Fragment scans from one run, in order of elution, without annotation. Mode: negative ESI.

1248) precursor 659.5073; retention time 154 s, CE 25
659.5073 <1000>; 593.6695 <21>; 402.8036 <20>; 301.2269 <22>; 280.2354 <38>; 279.2328 <730>; 228.7462 <28>; 117.0353 <177>; 116.0393 <20>

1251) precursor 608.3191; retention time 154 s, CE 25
562.2475 <223>; 301.2252 <195>; 298.0014 <114>; 291.0652 <85>; 130.8627 <83>; 112.9846 <1000>

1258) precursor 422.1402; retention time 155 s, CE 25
391.1212 <45>; 377.1425 <790>; 373.1100 <47>; 349.3532 <35>; 338.2686 <47>; 301.2132 <90>; 216.2625 <31>; 144.9226 <285>; 120.8957 <75>; 116.9276 <170>; 115.9197 <842>; 111.8581 <30>; 100.9327 <42>; 99.9247 <1000>

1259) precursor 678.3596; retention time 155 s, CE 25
415.1256 <46>; 401.1425 <570>; 397.1106 <47>; 391.1219 <72>; 383.1292 <44>; 377.1423 <1000>; 377.0991 <26>; 373.1109 <43>; 359.1316 <24>; 308.0703 <26>; 227.2386 <48>; 116.9276 <213>; 115.9198 <232>; 99.9247 <313>

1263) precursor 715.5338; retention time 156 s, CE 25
715.5330 <174>; 280.2363 <42>; 279.2330 <1000>

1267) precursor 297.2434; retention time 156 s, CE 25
297.3219 <7>; 297.2431 <1000>; 297.1638 <7>

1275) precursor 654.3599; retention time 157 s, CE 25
391.1217 <72>; 377.1422 <1000>; 373.1108 <37>; 359.1314 <28>; 116.9275 <133>; 115.9197 <84>; 99.9246 <139>

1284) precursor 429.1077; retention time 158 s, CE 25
429.1070 <160>; 415.0552 <166>; 413.0762 <445>; 385.0453 <122>; 355.2641 <22>; 177.0400 <35>; 116.0709 <22>; 99.0077 <20>; 93.0003 <107>; 91.0210 <1000>

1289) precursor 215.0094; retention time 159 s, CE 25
215.1276 <10>; 215.0576 <7>; 215.0484 <6>; 215.0093 <1000>; 214.9598 <6>

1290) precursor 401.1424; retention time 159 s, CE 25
401.1429 <881>; 397.1111 <157>; 383.1317 <78>; 266.0241 <47>; 253.0173 <76>; 252.0098 <38>; 235.0081 <34>; 227.0302 <63>; 165.0739 <35>; 164.0708 <79>; 116.9276 <545>; 115.9197 <627>; 100.9323 <64>; 99.9247 <1000>

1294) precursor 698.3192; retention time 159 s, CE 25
301.2122 <26>; 174.9555 <1000>; 146.9604 <224>; 118.9648 <28>

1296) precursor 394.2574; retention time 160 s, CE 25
394.2578 <142>; 326.2700 <1000>; 301.2182 <30>; 227.2120 <46>; 115.9196 <23>; 88.0393 <148>

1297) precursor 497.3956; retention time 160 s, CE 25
479.2791 <227>; 301.2203 <547>; 283.2634 <342>; 280.2644 <297>; 170.1177 <1000>; 140.1872 <195>; 92.1113 <191>

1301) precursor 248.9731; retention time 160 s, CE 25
248.9729 <1000>; 227.2060 <5>; 227.1844 <5>

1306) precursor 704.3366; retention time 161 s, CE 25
496.9080 <39>; 377.1425 <76>; 301.2317 <35>; 228.0112 <60>; 180.9720 <110>; 172.7923 <26>; 165.1275 <61>; 120.8914 <25>; 112.9846 <1000>

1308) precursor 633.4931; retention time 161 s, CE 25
633.4927 <1000>; 325.9815 <45>; 279.2325 <606>; 259.0664 <37>; 137.8878 <34>; 135.0788 <40>

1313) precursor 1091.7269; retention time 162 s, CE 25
568.3626 <80>; 508.3404 <1000>; 283.2640 <368>; 224.0688 <29>

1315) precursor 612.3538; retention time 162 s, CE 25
612.3519 <813>; 552.3155 <117>; 522.3199 <71>; 508.3416 <28>; 480.3092 <1000>; 327.2330 <137>; 283.2648 <670>; 268.0591 <130>; 196.0373 <83>; 152.9947 <66>; 89.0233 <112>

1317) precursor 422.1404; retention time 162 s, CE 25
391.1254 <96>; 377.1419 <585>; 301.2228 <139>; 195.8595 <61>; 158.1668 <57>; 158.0157 <60>; 144.9222 <282>; 116.9275 <130>; 115.9198 <1000>; 104.0333 <62>; 100.9322 <140>; 99.9247 <778>; 97.0938 <59>

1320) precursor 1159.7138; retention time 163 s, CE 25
568.3658 <25>; 508.3392 <223>; 283.2645 <79>; 112.9846 <1000>

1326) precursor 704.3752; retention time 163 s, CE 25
427.1576 <354>; 409.1473 <53>; 391.1213 <63>; 377.1425 <701>; 373.1108 <54>; 359.1282 <29>; 255.2311 <57>; 228.1309 <36>; 180.9724 <89>; 165.1272 <109>; 116.9276 <171>; 115.9197 <263>; 112.9846 <1000>; 99.9247 <339>

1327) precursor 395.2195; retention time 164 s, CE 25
395.2145 <432>; 348.6947 <29>; 327.2735 <327>; 327.2324 <1000>; 283.2430 <530>; 230.7784 <41>; 229.1954 <89>; 176.1610 <30>; 163.9979 <27>; 153.1483 <32>; 139.8974 <29>; 128.1024 <39>; 88.0390 <56>

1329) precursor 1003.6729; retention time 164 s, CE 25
480.3907 <25>; 480.3092 <875>; 479.2982 <20>; 283.2641 <1000>; 228.0661 <26>; 214.0474 <22>; 196.0373 <40>

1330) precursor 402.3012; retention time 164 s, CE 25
402.3012 <1000>; 393.7014 <24>; 301.2076 <23>; 227.9668 <50>; 220.9934 <22>; 132.8870 <24>; 117.9277 <31>; 116.9277 <37>; 116.0707 <433>; 110.9355 <25>; 100.9249 <24>; 99.9244 <61>; 88.0393 <251>

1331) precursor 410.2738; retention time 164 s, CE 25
410.2759 <1000>; 362.2707 <95>; 318.2801 <40>; 304.2639 <55>; 277.9439 <41>; 148.0429 <331>; 130.8315 <32>; 80.8931 <35>

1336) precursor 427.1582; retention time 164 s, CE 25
427.1587 <789>; 423.1276 <119>; 409.1482 <114>; 279.0334 <29>; 252.0087 <38>; 239.0011 <70>; 220.9911 <49>; 165.0746 <78>; 164.0710 <194>; 147.0445 <37>; 116.9276 <406>; 115.9197 <1000>; 100.9326 <125>; 99.9248 <908>

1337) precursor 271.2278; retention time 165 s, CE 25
271.2277 <1000>; 225.2220 <109>

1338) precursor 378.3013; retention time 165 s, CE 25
378.3013 <1000>; 334.3111 <36>; 116.9277 <10>; 116.0707 <414>; 115.9198 <10>; 114.0914 <9>; 99.9248 <65>

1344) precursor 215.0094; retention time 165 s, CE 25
215.1280 <9>; 215.0578 <7>; 215.0482 <6>; 215.0094 <1000>; 214.9704 <5>; 214.9608 <8>

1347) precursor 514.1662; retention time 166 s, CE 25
514.1666 <187>; 322.0519 <196>; 272.9707 <788>; 240.9804 <416>; 227.0423 <115>; 199.9413 <116>; 183.9822 <86>; 182.9748 <76>; 175.9405 <240>; 144.9225 <195>; 116.9275 <297>; 115.9197 <906>; 100.9326 <114>; 99.9248 <1000>

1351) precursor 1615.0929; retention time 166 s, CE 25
569.3667 <46>; 568.3643 <111>; 509.3448 <471>; 508.3412 <1000>; 301.2333 <24>; 284.2668 <125>; 283.2642 <453>; 227.6666 <23>; 227.6427 <31>; 224.0692 <25>

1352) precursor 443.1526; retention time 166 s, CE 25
425.1440 <217>; 411.1622 <324>; 407.1306 <81>; 375.1425 <250>; 301.2202 <123>; 249.1927 <61>; 142.9430 <80>; 116.9275 <649>; 115.9196 <1000>; 113.0233 <101>; 99.9248 <556>

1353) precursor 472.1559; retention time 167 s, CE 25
431.0245 <26>; 428.1771 <49>; 427.1580 <295>; 426.3015 <74>; 423.1248 <46>; 409.1474 <40>; 384.1924 <27>; 382.1715 <29>; 283.2641 <43>; 144.9226 <288>; 116.9276 <111>; 115.9198 <1000>; 100.9324 <93>; 99.9248 <770>

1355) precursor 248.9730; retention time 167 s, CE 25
248.9730 <1000>; 227.1990 <5>

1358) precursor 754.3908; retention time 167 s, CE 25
441.1367 <31>; 427.1581 <1000>; 423.1276 <104>; 409.1476 <105>; 252.0092 <22>; 239.0017 <49>; 142.9435 <21>; 116.9276 <190>; 115.9197 <482>; 100.9325 <48>; 99.9247 <458>

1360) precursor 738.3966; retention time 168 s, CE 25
738.3964 <700>; 425.1432 <121>; 424.1356 <199>; 411.1636 <154>; 410.1553 <899>; 406.1252 <128>; 392.1449 <107>; 375.1424 <102>; 374.1349 <175>; 221.9978 <63>; 215.0096 <145>; 116.9276 <243>; 115.9197 <450>; 99.9247 <1000>

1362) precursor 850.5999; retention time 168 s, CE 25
790.5282 <52>; 508.3410 <1000>; 327.2739 <43>; 327.2327 <653>; 326.2694 <78>; 301.2330 <62>; 283.2684 <607>; 261.8154 <38>; 255.2320 <71>; 224.0691 <74>; 88.0396 <40>

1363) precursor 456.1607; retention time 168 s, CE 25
456.1561 <128>; 426.1465 <140>; 417.2909 <104>; 376.1525 <113>; 301.2161 <153>; 284.0098 <96>; 116.9273 <259>; 115.9197 <396>; 99.9247 <1000>

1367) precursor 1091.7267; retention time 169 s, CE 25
568.3629 <82>; 508.3406 <1000>; 283.2641 <353>; 224.0694 <31>

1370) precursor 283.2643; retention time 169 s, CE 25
283.2665 <1000>; 265.1819 <6>; 227.8090 <7>

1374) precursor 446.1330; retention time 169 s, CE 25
446.1316 <207>; 410.1541 <67>; 301.2373 <31>; 301.2046 <28>; 150.8886 <48>; 141.9347 <28>; 135.9021 <31>; 134.8939 <59>; 118.8987 <1000>; 116.9275 <86>; 115.9199 <51>; 110.9353 <32>; 102.0125 <27>; 99.9247 <62>

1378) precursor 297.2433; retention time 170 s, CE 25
297.2435 <1000>; 251.2379 <92>

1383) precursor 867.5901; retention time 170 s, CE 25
662.2117 <24>; 629.5244 <24>; 582.8141 <21>; 480.3897 <36>; 480.3099 <1000>; 395.2417 <20>; 283.2641 <890>; 283.2282 <45>; 279.2968 <20>; 277.1233 <70>; 228.2400 <39>; 196.0374 <80>

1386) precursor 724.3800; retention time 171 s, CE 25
480.3891 <34>; 480.3099 <1000>; 480.2271 <32>; 283.3012 <20>; 283.2643 <854>; 196.0381 <64>

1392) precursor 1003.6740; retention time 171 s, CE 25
480.3093 <1000>; 283.2641 <718>; 196.0375 <67>

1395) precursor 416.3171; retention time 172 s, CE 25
416.3172 <1000>; 130.0864 <692>; 128.1071 <27>

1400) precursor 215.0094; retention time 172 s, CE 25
215.1273 <9>; 215.0590 <9>; 215.0483 <5>; 215.0094 <1000>; 214.9705 <5>; 214.9612 <5>

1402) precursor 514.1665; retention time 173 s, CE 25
514.1659 <231>; 325.0008 <82>; 322.0507 <253>; 313.0015 <76>; 272.9708 <795>; 240.9805 <433>; 199.9409 <147>; 183.9831 <118>; 175.9413 <183>; 144.9227 <196>; 116.9276 <288>; 115.9197 <982>; 100.9326 <122>; 99.9247 <1000>

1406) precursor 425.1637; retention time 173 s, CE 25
425.1637 <657>; 421.1338 <145>; 407.1523 <93>; 250.0156 <51>; 237.0072 <58>; 218.9966 <38>; 140.9484 <41>; 114.9331 <378>; 113.9253 <1000>; 98.9379 <72>; 97.9302 <842>

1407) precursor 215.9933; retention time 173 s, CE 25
215.9934 <1000>; 144.0083 <19>

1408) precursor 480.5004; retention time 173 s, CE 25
283.2642 <1000>; 214.0487 <23>; 196.0375 <103>

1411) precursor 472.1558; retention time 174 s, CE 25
427.1579 <258>; 409.1474 <42>; 301.2386 <36>; 301.2064 <34>; 260.2247 <27>; 239.0000 <36>; 227.1642 <60>; 227.1416 <29>; 161.8938 <41>; 144.9225 <345>; 116.9274 <98>; 115.9197 <1000>; 100.9326 <121>; 99.9247 <722>

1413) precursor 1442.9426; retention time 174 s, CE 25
480.3911 <27>; 480.3097 <1000>; 480.2289 <22>; 301.2123 <22>; 283.2643 <402>; 196.0374 <46>

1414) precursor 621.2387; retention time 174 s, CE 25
593.2414 <46>; 575.2282 <42>; 534.1930 <26>; 529.2267 <1000>; 529.1349 <40>; 501.1967 <82>; 499.2142 <179>; 473.1972 <143>; 457.2042 <38>; 308.9706 <196>; 301.2265 <131>; 280.9755 <76>; 252.9426 <27>; 234.9337 <34>

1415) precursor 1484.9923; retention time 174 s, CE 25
480.3902 <34>; 480.3096 <1000>; 480.2281 <21>; 283.2640 <427>; 196.0378 <21>

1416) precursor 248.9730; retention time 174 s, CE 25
249.1855 <7>; 249.1495 <9>; 249.0342 <10>; 248.9730 <1000>

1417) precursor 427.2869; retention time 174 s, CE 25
427.2914 <189>; 423.1270 <130>; 409.1476 <119>; 279.0334 <22>; 255.2328 <200>; 252.0096 <30>; 239.0012 <73>; 220.9914 <42>; 164.0710 <25>; 142.9434 <50>; 116.9276 <416>; 115.9197 <988>; 100.9325 <189>; 99.9247 <1000>

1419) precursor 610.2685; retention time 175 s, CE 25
564.2627 <1000>; 518.2574 <89>; 478.2943 <23>; 447.1821 <53>; 403.1924 <74>; 298.0010 <364>; 279.9899 <103>; 256.2373 <34>; 255.2324 <53>; 223.9641 <51>; 196.0375 <77>; 164.9270 <30>

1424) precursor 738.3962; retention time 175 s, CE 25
738.3950 <826>; 425.1427 <116>; 424.1345 <270>; 411.1649 <166>; 410.1553 <1000>; 406.1253 <139>; 392.1466 <115>; 375.1430 <113>; 374.1346 <197>; 301.2328 <103>; 141.9357 <89>; 116.9277 <314>; 115.9198 <491>; 99.9248 <995>

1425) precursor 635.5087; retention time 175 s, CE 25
635.5078 <1000>; 323.2414 <12>; 283.2631 <17>; 256.2360 <27>; 255.2327 <618>

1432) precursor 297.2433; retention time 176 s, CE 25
297.2433 <1000>; 251.2379 <95>

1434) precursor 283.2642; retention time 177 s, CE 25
283.3384 <8>; 283.2645 <1000>; 283.1955 <25>

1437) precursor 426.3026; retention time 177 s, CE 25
426.2980 <1000>; 382.3118 <18>; 301.2318 <22>; 290.2509 <18>; 278.2480 <17>; 255.2327 <320>; 164.0708 <305>; 147.0442 <55>; 116.9273 <23>; 115.9196 <49>; 114.9331 <23>; 113.9254 <46>; 99.9247 <85>; 97.9301 <94>

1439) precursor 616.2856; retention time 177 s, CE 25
580.1925 <24>; 548.2925 <163>; 480.4282 <20>; 480.3092 <1000>; 480.2287 <23>; 301.2154 <25>; 295.9234 <23>; 283.2639 <470>; 229.0578 <34>; 196.0377 <55>; 112.9845 <32>

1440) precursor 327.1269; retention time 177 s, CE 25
327.1299 <150>; 309.2239 <24>; 301.2185 <39>; 283.2432 <1000>; 249.1858 <29>; 229.1955 <213>; 226.8222 <75>; 203.1771 <22>; 177.1643 <53>; 149.1321 <29>; 135.1170 <25>; 121.1011 <36>; 116.9276 <32>; 107.0854 <28>

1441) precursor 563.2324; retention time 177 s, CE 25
563.2333 <1000>; 545.2214 <102>; 482.1852 <47>; 471.5781 <51>; 425.9305 <50>; 278.9612 <87>; 272.1559 <56>; 260.9500 <156>; 222.9341 <95>; 204.9232 <102>; 106.1390 <48>

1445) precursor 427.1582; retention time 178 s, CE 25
427.1583 <856>; 423.1271 <127>; 409.1483 <125>; 301.2347 <29>; 279.0324 <26>; 255.2329 <347>; 252.0092 <34>; 239.0014 <78>; 220.9906 <50>; 142.9430 <35>; 116.9277 <394>; 115.9197 <1000>; 100.9326 <182>; 99.9248 <987>

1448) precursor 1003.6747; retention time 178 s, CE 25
480.3094 <1000>; 283.2641 <703>; 196.0373 <59>

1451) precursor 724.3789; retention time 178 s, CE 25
651.4284 <169>; 480.3096 <1000>; 480.2273 <33>; 414.2095 <41>; 412.1918 <76>; 396.1994 <35>; 358.1807 <50>; 355.1581 <28>; 283.2640 <758>; 255.2325 <273>; 228.1826 <32>; 196.0369 <63>; 157.9663 <86>; 99.9247 <131>

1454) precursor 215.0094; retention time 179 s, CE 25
215.1277 <11>; 215.0585 <10>; 215.0487 <5>; 215.0094 <1000>; 214.9707 <5>; 214.9608 <5>

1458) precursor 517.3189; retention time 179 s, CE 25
517.3191 <1000>; 457.2985 <259>; 427.2882 <196>; 397.2771 <211>; 261.0789 <30>; 255.2328 <347>; 227.0973 <21>; 201.0570 <53>; 187.0415 <74>; 169.0305 <35>; 157.0305 <52>; 117.0355 <84>; 113.0234 <184>; 85.0283 <26>

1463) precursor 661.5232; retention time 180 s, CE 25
661.5237 <1000>; 481.3114 <31>; 284.2681 <18>; 282.2524 <36>; 281.2485 <768>

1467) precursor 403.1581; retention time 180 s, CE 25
403.1582 <1000>; 399.1279 <91>; 385.1475 <105>; 359.1687 <32>; 292.0397 <53>; 266.0259 <61>; 253.0172 <108>; 252.0092 <32>; 235.0063 <46>; 212.9855 <29>; 116.9276 <397>; 115.9197 <444>; 100.9325 <101>; 99.9248 <731>

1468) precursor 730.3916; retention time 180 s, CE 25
586.1017 <44>; 427.1581 <804>; 423.1276 <48>; 417.1392 <75>; 409.1487 <93>; 403.1584 <1000>; 399.1278 <69>; 301.2416 <52>; 301.2093 <66>; 253.0168 <66>; 144.8822 <40>; 116.9274 <230>; 115.9197 <485>; 99.9248 <524>

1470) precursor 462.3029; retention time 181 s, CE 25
462.3042 <1000>; 414.3053 <87>; 370.3160 <22>; 313.1953 <21>; 265.2535 <57>; 257.7675 <18>; 196.0376 <45>; 180.0425 <20>; 179.0384 <52>; 159.8925 <21>; 148.0431 <240>; 130.9521 <16>; 99.9244 <18>

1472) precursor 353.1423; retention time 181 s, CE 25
353.1425 <1000>; 341.1422 <45>; 323.1316 <13>; 309.1533 <33>; 117.9352 <6>; 116.9275 <274>; 115.9197 <72>; 100.9323 <10>; 99.9247 <94>; 89.0423 <17>; 88.0392 <128>

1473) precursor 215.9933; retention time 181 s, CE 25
215.9929 <1000>; 144.0080 <18>

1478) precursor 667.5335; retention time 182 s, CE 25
667.5333 <383>; 256.2361 <40>; 255.2326 <1000>

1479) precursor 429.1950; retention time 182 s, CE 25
429.1975 <149>; 381.1720 <21>; 255.2327 <26>; 172.9540 <155>; 116.9276 <65>; 115.9196 <1000>; 100.9324 <74>; 99.9246 <46>

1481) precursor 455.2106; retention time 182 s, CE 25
397.1666 <46>; 387.2762 <33>; 381.1729 <40>; 281.2478 <54>; 172.9541 <1000>; 171.9456 <46>; 154.9429 <50>; 118.9356 <97>; 117.9353 <198>; 116.9275 <655>; 115.9197 <781>; 100.9324 <99>; 100.9246 <67>; 99.9246 <290>

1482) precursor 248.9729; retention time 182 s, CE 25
248.9729 <1000>; 112.9846 <15>

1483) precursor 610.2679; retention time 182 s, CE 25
564.2614 <1000>; 518.2567 <70>; 447.1819 <60>; 428.2676 <23>; 403.1949 <87>; 301.2255 <54>; 298.0005 <359>; 281.2496 <22>; 279.9897 <103>; 256.2366 <31>; 255.2324 <34>; 223.9646 <45>; 196.0372 <71>; 164.9265 <47>

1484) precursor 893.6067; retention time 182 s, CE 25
833.5430 <24>; 480.3094 <1000>; 475.0047 <25>; 301.2172 <29>; 283.2641 <902>; 196.0372 <88>; 178.8615 <22>; 178.1169 <22>; 103.0247 <23>; 100.9471 <26>

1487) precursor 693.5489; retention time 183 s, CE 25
693.5498 <109>; 282.2518 <46>; 281.2484 <1000>; 255.2329 <127>

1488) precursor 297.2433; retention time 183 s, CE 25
297.2434 <1000>; 251.2379 <100>

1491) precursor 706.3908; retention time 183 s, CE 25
417.1377 <77>; 403.1581 <1000>; 399.1270 <49>; 385.1479 <64>; 292.0421 <33>; 266.0266 <30>; 253.0168 <53>; 116.9275 <125>; 115.9197 <162>; 100.9329 <22>; 99.9247 <225>

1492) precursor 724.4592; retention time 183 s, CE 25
724.4592 <1000>; 651.4301 <180>; 480.3096 <52>; 468.2205 <33>; 438.2048 <33>; 414.2079 <49>; 412.1938 <41>; 396.2000 <43>; 358.1825 <45>; 283.2643 <46>; 255.2329 <292>; 157.9668 <67>; 116.9273 <32>; 99.9248 <156>

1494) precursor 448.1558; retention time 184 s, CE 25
412.2901 <103>; 404.1763 <102>; 403.1577 <553>; 385.1468 <54>; 301.2163 <110>; 292.0385 <48>; 194.0677 <42>; 168.0397 <39>; 144.9229 <380>; 116.9274 <156>; 115.9197 <1000>; 100.9327 <51>; 99.9247 <980>; 91.9722 <40>

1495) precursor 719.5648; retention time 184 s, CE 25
719.5666 <75>; 282.2516 <49>; 281.2484 <1000>

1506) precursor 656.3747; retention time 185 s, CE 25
452.2773 <80>; 417.1355 <43>; 403.1574 <569>; 353.1425 <1000>; 301.2209 <94>; 292.0446 <38>; 255.2326 <111>; 221.1177 <109>; 196.1754 <37>; 196.0382 <45>; 116.9274 <170>; 115.9197 <122>; 112.9843 <42>; 99.9245 <125>

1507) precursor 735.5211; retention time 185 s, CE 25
667.5340 <787>; 256.2351 <43>; 255.2328 <1000>

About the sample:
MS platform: Thermo Q Exactive Plus Orbitrap
Sample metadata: method: negative mode, reversed phase C18; run type: pooled QC; material: Liver; chromatography: Reversed phase; ACQUITY UPLC CSH C18 (100 x 2.1mm,1.7um)
Title: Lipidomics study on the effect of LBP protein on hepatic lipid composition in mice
